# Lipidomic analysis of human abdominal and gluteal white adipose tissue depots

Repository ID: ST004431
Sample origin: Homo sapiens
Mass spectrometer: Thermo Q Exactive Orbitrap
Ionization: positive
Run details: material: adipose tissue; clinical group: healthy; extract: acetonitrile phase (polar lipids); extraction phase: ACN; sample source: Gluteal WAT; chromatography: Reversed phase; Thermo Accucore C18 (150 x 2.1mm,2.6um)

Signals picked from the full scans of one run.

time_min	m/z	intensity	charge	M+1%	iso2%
20.73	315.1785	4.7e4	-	-	-
20.77	312.2535	6.1e4	-	-	-
20.77	313.0974	5.6e4	-	-	-
20.77	531.4093	5.5e4	-	-	-
20.82	926.8178	2.2e5	1	60	-
20.82	931.7730	1.6e5	1	62	-
20.82	904.8239	1.4e5	-	-	-
20.82	947.7292	1.3e5	-	-	-
20.82	493.1232	1.1e5	-	-	-
20.82	464.8954	7.4e4	-	-	-
20.82	291.1949	5.3e4	-	-	-
20.82	407.2825	5.1e4	-	-	-
20.82	453.1668	4.8e4	-	-	-
20.86	843.6848	4.3e5	1	59	-
20.86	769.5279	2.6e5	1	45	-
20.86	343.1321	1.6e5	-	-	-
20.86	764.5735	1.4e5	-	-	-
20.86	330.2643	6.3e4	-	-	-
20.86	417.3019	6.3e4	-	-	-
20.86	575.1260	4.9e4	-	-	-
20.86	359.8594	4.7e4	-	-	-
20.86	341.2328	4.6e4	-	-	-
20.90	411.1198	8.5e4	-	-	-
20.90	283.2267	5.1e4	-	-	-
20.90	270.2148	5.0e4	-	-	-
20.95	730.5852	4.6e5	1	51	-
20.95	713.5578	1.9e5	1	54	-
20.95	751.5145	8.9e4	-	-	-
20.95	408.2308	5.3e4	-	-	-
20.95	659.4830	5.0e4	-	-	-
21.04	888.8034	3.1e5	1	65	21
21.04	439.1513	1.2e5	-	-	-
21.04	479.1074	5.2e4	-	-	-
21.04	504.3214	5.1e4	-	-	-
21.08	893.7595	2.4e5	1	49	-
21.08	817.6700	1.3e5	-	-	-
21.08	654.5689	5.1e4	-	-	-
21.13	299.2222	5.6e4	-	-	-
21.13	830.8082	4.9e4	-	-	-
21.13	528.9132	4.8e4	-	-	-
21.13	460.2937	4.7e4	-	-	-
21.18	436.8585	5.0e4	-	-	-
21.18	638.3100	4.8e4	-	-	-
21.18	325.2006	4.1e4	-	-	-
21.22	867.7435	4.4e5	1	63	-
21.22	883.7165	7.4e4	-	-	-
21.31	264.9289	6.6e4	-	-	-
21.35	593.4430	6.1e4	-	-	-
21.40	261.0929	5.7e4	-	-	-
21.40	311.1271	5.1e4	-	-	-
21.44	836.7715	4.1e5	1	65	-
21.44	841.7272	3.7e5	1	51	13
21.44	392.9374	4.1e4	-	-	-
21.53	358.1512	6.7e4	-	-	-
21.53	448.3517	5.5e4	-	-	-
21.53	489.8772	4.9e4	-	-	-
21.53	402.3586	4.6e4	-	-	-
21.53	409.3728	4.6e4	-	-	-
21.53	670.5634	4.5e4	-	-	-
21.62	930.8491	3.1e5	1	63	-
21.62	928.8346	2.1e5	1	60	-
21.62	933.7896	1.4e5	1	89	-
21.62	556.9439	4.4e4	-	-	-
21.66	810.7551	4.0e5	1	50	-
21.66	815.7106	3.3e5	1	54	-
21.66	353.2691	5.8e4	-	-	-
21.66	303.1584	4.9e4	-	-	-
21.71	507.1391	9.1e4	-	-	-
21.71	453.1669	5.9e4	-	-	-
21.75	905.8332	4.1e5	-	-	-
21.75	949.7457	1.7e5	-	-	-
21.75	577.5201	8.6e4	-	-	-
21.75	514.8767	8.2e4	-	-	-
21.75	896.7978	7.4e4	-	-	-
21.75	593.5995	6.0e4	-	-	-
21.75	650.8513	5.6e4	-	-	-
21.75	629.5557	5.5e4	-	-	-
21.75	313.0977	5.3e4	-	-	-
21.75	643.8359	5.1e4	-	-	-
21.80	891.8222	1.0e5	-	-	-
21.80	359.8594	4.7e4	-	-	-
21.80	532.4403	4.2e4	-	-	-
21.84	964.7858	6.1e4	-	-	-
21.84	432.3329	6.0e4	-	-	-
21.84	601.5242	5.3e4	-	-	-
21.84	615.4580	4.9e4	-	-	-
21.89	306.2432	5.5e4	-	-	-
21.93	890.8187	1.6e5	-	-	-
21.93	439.3157	5.1e4	-	-	-
21.98	871.7161	3.4e5	1	60	-
21.98	895.7744	1.4e5	-	-	-
21.98	381.2256	5.4e4	-	-	-
21.98	311.2951	4.3e4	-	-	-
22.02	363.1722	5.0e4	-	-	-
22.07	916.8340	5.7e4	-	-	-
22.07	255.1961	5.2e4	-	-	-
22.07	565.8198	4.4e4	-	-	-
22.07	329.3614	4.1e4	-	-	-
22.11	864.8035	1.3e5	1	66	-
22.11	479.1075	6.0e4	-	-	-
